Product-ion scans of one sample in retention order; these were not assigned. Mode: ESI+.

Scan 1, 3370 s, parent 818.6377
760.601	100
677.557	25
184.030	10
633.620	10

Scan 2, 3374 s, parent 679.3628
661.478	100
183.991	46
623.464	38
633.630	29
634.650	21
660.543	16
605.421	8
662.703	7
607.381	7
637.421	6
185.051	5
621.405	5
620.701	5
567.352	4

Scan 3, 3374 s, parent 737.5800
184.073	100
185.077	34
186.078	28
125.000	6

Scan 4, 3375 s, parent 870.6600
685.663	100
729.676	100
812.740	94
852.647	60
811.751	44
810.808	28
184.087	22
772.682	17
788.674	14
588.482	11
856.926	10
627.636	9
506.690	7
307.284	7
782.614	7
566.227	7
614.440	7
696.705	7
834.750	7
499.191	6
754.623	6
443.466	6
260.077	6
826.811	6
832.861	6
687.747	6
853.707	5
288.153	5
484.511	5
752.854	5
684.722	5
730.429	5
798.563	5
740.894	4
633.507	4
309.218	4

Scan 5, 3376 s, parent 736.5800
184.030	100
185.048	29
186.046	12

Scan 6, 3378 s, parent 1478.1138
744.689	100
718.599	95
760.669	42
734.818	35
1419.304	32
732.702	12
748.817	12
758.709	10
735.833	10
943.510	10
786.806	9
774.644	9
719.675	9
761.800	7
875.884	7
1433.998	6
746.887	5
1459.863	5
720.658	5
818.202	4

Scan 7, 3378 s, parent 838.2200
183.987	100
653.589	33
185.009	20
652.562	19
373.084	8
431.101	7
447.117	6
357.072	5
449.133	4
756.681	4

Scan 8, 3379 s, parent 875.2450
815.630	100
857.665	87
816.664	81
856.652	78
183.995	53
814.732	36
292.118	35
690.799	30
692.571	18
811.843	16
689.771	15
478.343	13
506.529	13
829.872	12
691.609	11
593.445	10
590.399	10
839.587	9
822.771	9
575.491	9
479.549	9
507.491	9
787.773	8
786.747	8
185.053	8
605.456	8
601.705	7
263.134	7
751.657	7
618.454	7
817.819	6
703.498	6
600.508	6
293.147	6
633.515	6
797.574	6

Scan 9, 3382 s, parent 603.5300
319.247	100
263.198	84
265.222	67
267.236	46
529.550	43
245.183	20
163.076	18
585.539	15
249.190	14
321.342	14
135.046	14
547.629	14
149.021	13
161.084	13
175.083	12
177.108	12
189.163	10
136.994	10
247.220	10
301.237	8
151.115	8
235.140	7
147.134	7
165.122	7
133.017	6
191.100	5
347.399	5
335.320	5
153.086	5
341.344	5
203.166	5
511.531	4
221.089	4
325.380	4

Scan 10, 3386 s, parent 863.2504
782.688	100
183.988	91
355.004	58
805.625	46
679.624	40
846.650	32
371.039	32
804.565	25
815.282	24
678.582	22
445.135	21
431.029	21
829.507	19
814.523	18
185.138	18
845.866	17
429.099	17
357.105	15
373.032	12
372.091	10
268.989	10
828.794	10
776.540	9
723.674	9
341.062	9
341.988	8
759.529	8
356.195	8
447.183	8
818.920	8
502.725	8
519.126	7
799.419	7
283.236	7
261.943	7
777.719	6

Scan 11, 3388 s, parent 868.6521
810.701	100
683.718	69
850.657	23
809.567	13
808.571	12
783.732	11
781.530	9
727.680	5
612.331	5
518.433	4
806.041	4
184.029	4

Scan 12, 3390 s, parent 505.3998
447.288	100
184.073	81
446.277	41
109.101	40
404.202	38
490.952	37
299.062	35
364.732	35
323.775	34
191.817	33
95.086	32
144.010	32
265.806	31
232.263	30
349.222	30
139.107	29
174.129	29

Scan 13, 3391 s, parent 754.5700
365.287	100
364.317	72
366.232	48
390.325	47
736.632	41
695.525	41
613.630	39
391.325	36
389.300	22
571.511	6
735.636	5
694.629	4

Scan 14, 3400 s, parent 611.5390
283.229	100
279.230	98
356.070	76
355.061	57
284.235	44
593.602	43
357.080	26
255.189	22
311.287	16
312.233	9
256.267	7
594.718	7
578.284	6
221.048	6
281.083	6
575.706	6
277.271	6
313.226	5
371.238	5
261.177	5
372.167	4
328.307	4
295.259	4

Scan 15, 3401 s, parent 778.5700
393.335	100
392.332	68
390.302	65
760.635	58
394.336	54
386.322	37
389.334	28
637.650	27
387.323	23
385.314	19
184.029	8
759.700	7
391.406	6
388.284	6
735.591	4

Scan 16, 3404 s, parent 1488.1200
678.606	100
627.681	67
732.793	47
756.614	46
702.555	44
1452.727	43
782.997	40
810.471	37
1228.409	35
1470.165	29
1018.579	22
911.850	18
1223.673	17
884.679	17
754.642	17
578.628	15
1298.221	14
579.855	14
770.714	14
603.530	14
746.799	13
812.486	12
571.532	12
748.666	11
728.554	10
836.706	9
744.634	9
576.903	8
719.708	7
740.947	7
1401.905	7
1307.418	7
852.954	7
824.959	6
1286.304	6
697.407	5

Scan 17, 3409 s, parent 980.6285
962.966	100
503.255	46
429.128	35
625.096	32
281.062	27
920.739	22
921.561	21
355.214	20
372.268	19
267.034	18
221.069	16
341.260	15
619.950	15
420.204	15
295.243	14
696.458	14
620.694	13
767.177	13
963.904	13
930.380	12
685.683	12
775.678	11
602.793	11
919.908	11
358.274	11
784.977	11
944.789	11
786.712	11
583.018	10
330.137	10
630.849	10
937.499	10
523.525	10
324.974	10
812.123	10
369.387	10

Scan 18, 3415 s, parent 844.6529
786.677	100
659.739	65
826.817	37
184.081	17
785.659	13
703.732	12
784.685	8
787.377	6
605.604	5
689.304	4

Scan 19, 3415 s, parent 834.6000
774.569	100
775.564	88
184.012	69
776.580	33
649.579	15
651.579	15
650.659	14
773.597	11
355.031	5
816.634	5
371.132	5
711.636	5

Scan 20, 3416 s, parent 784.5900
724.563	100
184.010	98
725.542	55
643.593	17
600.560	14
723.565	10
601.608	8
599.541	5
185.010	5
766.645	4

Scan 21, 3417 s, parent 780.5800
391.316	100
390.336	85
392.308	45
762.647	32
721.568	24
389.366	19
639.618	9
761.660	7
394.311	7
393.315	7
184.051	6
395.319	5

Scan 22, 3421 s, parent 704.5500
365.260	100
364.261	64
366.250	61
686.597	41
340.312	27
341.302	20
391.265	19
339.310	18
392.306	13
390.283	11
184.019	7

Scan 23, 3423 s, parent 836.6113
184.000	100
651.546	83
776.591	10
778.605	7
777.584	5

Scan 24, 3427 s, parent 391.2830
279.097	100
148.948	99
293.272	47
292.268	43
391.284	33
113.072	32
261.079	26
166.930	21
373.267	11
71.096	10
294.299	8

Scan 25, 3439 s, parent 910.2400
355.070	100
356.070	50
357.067	44
285.010	41
283.018	36
359.029	35
299.063	32
341.019	25
281.051	21
223.064	18
287.008	18
360.032	18
149.045	17
361.026	15
184.074	15
286.009	13
301.059	12
305.981	11
225.047	10
282.053	9
502.342	7
672.729	7
711.956	7
897.906	7
558.562	7
307.061	6
111.906	6
340.402	6
295.075	6
225.208	6
260.958	6
165.115	6
220.844	6
123.930	5

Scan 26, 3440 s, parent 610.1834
355.070	100
285.010	30
221.085	28
299.062	19
149.045	16
281.052	15
239.095	13
400.985	13
415.037	10
418.996	7
344.977	5
266.999	5

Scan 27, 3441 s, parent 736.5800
184.016	100
185.003	33
186.004	14

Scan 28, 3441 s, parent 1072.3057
1038.180	100
355.145	33
429.035	19
430.067	18
504.125	15
281.051	11
503.011	11
355.990	10
340.981	9
445.058	7
578.158	6
371.106	6
267.026	5
282.063	4

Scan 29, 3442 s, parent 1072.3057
1037.150	100
355.061	49
429.115	34
503.160	28
281.024	15
371.154	12
341.128	10
445.177	9
577.174	9
267.008	6
519.245	4

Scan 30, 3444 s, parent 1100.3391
355.069	100
429.099	66
356.057	58
1038.243	55
430.149	50
503.225	49
445.114	48
504.178	45
340.974	31
281.123	30
371.237	27
342.029	21
578.259	17
267.002	16
1022.258	15
520.280	12
446.220	12
498.409	9
1065.998	8
282.071	8
267.942	8
372.191	7
324.957	7
1042.800	7
1021.652	6
592.887	5
329.034	5
269.067	5
248.990	5
800.353	5
326.058	5
1036.956	5
463.085	4
734.854	4

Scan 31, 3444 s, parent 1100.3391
355.103	100
429.085	59
503.163	51
281.053	39
341.103	32
1037.390	30
371.179	29
445.191	26
577.159	15
267.104	11
519.199	7
251.060	6
327.094	6
815.427	5
1036.570	5
799.438	5
325.081	4

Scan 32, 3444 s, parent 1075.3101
1040.231	100
356.090	19
429.156	18
357.208	16
355.043	16
430.233	16
504.474	11
431.140	10
358.104	9
1038.863	8
1041.045	7
282.149	7
267.118	7
447.147	7
506.190	6
505.293	6
446.504	5
802.203	5
503.181	4
373.154	4
341.128	4
281.083	4

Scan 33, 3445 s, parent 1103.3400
355.045	100
1040.269	85
357.129	79
356.032	72
429.106	67
430.102	57
505.140	39
281.014	36
446.107	35
503.149	34
267.025	30
431.128	28
506.123	27
371.072	27
342.233	26
358.014	22
432.161	19
281.962	17
372.135	16
265.006	16
450.056	16
283.033	14
1023.363	14
447.179	14
577.300	12
341.077	12
267.814	11
299.070	10
504.102	10
521.215	10
1085.061	9
1039.147	9
580.559	9
343.158	7
1024.299	7
801.051	7

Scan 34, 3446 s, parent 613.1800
358.068	100
357.068	94
356.071	85
355.070	43
221.084	36
287.007	31
149.045	29
285.010	27
286.010	26
222.084	23
301.059	20
223.081	19
300.063	18
403.982	16
288.007	16
239.095	14
299.062	13
282.052	13
418.035	13
281.051	13
283.048	12
402.983	12
302.060	12
240.096	11
241.092	10
421.994	10
284.049	10
151.042	9
417.035	8
150.044	8
420.994	7
224.082	6
416.038	6
167.056	6
401.985	6
266.999	4

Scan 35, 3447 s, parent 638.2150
519.205	100
355.125	80
429.164	77
581.407	68
621.438	51
283.215	50
619.669	38
582.411	38
620.716	36
593.532	23
291.773	18
371.091	17
592.870	14
369.392	13
421.271	12
560.889	12
193.220	11
574.540	11
562.779	11
306.341	10
213.184	10
284.349	10
145.071	10
409.387	10
530.969	10
311.355	9
490.782	9
407.457	9
287.139	9
529.524	9
523.616	9
491.564	9
510.441	9
575.713	8
201.212	8
603.432	8

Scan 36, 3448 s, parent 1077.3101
1077.322	100
1042.278	26
1041.428	6
357.111	6
356.053	4
505.230	3
355.064	3
506.184	2
431.173	2
358.113	2
429.138	2
432.151	2
430.201	2
359.178	1
283.175	1
373.204	1
341.097	1
433.241	1
266.987	1
284.083	1
507.249	1
281.079	1
372.189	1
503.209	1

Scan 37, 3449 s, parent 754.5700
613.621	100
393.284	66
392.289	40
394.285	40
736.576	26
362.269	17
363.273	11
365.262	10
361.284	10
364.276	6
366.276	4
390.388	4
391.369	4

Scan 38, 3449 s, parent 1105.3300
431.085	100
357.102	95
1042.371	95
505.169	89
356.059	77
282.953	65
506.147	58
343.020	47
432.142	38
430.112	38
371.217	37
343.915	34
359.190	33
1041.742	30
504.189	27
341.048	24
357.977	23
433.127	23
446.127	21
269.059	21
429.198	20
774.717	20
579.204	20
326.028	19
355.127	17
373.030	17
342.109	16
527.521	16
268.006	16
446.856	16
281.090	15
1088.834	15
448.197	15
372.163	13
582.202	10
1039.503	10

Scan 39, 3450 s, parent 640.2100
622.417	100
431.290	29
583.492	28
621.415	26
623.505	26
284.174	22
595.325	22
255.208	21
521.227	19
577.467	16
520.302	15
329.295	15
187.072	15
310.763	14
225.776	14
327.316	13
186.237	12
355.270	12
358.391	11
282.268	11
584.401	9
357.178	9
359.333	8
371.172	8
605.584	8
385.237	8
171.132	7
301.331	7
414.509	7
604.725	7
163.142	7
209.240	7
341.271	7
575.399	6
558.525	6
534.558	6

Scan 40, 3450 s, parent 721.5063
184.073	100
186.078	40
185.077	39
187.080	8

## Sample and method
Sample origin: Mus musculus
Instrument: LTQ Orbitrap Velos
Study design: Mouse lungs were collected after infection with wild-type H7N9 influenza virus, mutant H7N9 viruses or mock inoculum. Lipidomics was measured at 1, 2, 4 and 7 days post infection to follow the host lipid response over time.
Material: lung
Time: 2 days
Method: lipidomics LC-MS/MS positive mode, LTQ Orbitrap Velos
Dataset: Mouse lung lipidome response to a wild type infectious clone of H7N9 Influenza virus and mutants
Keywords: omics, lipidomics, H7N9
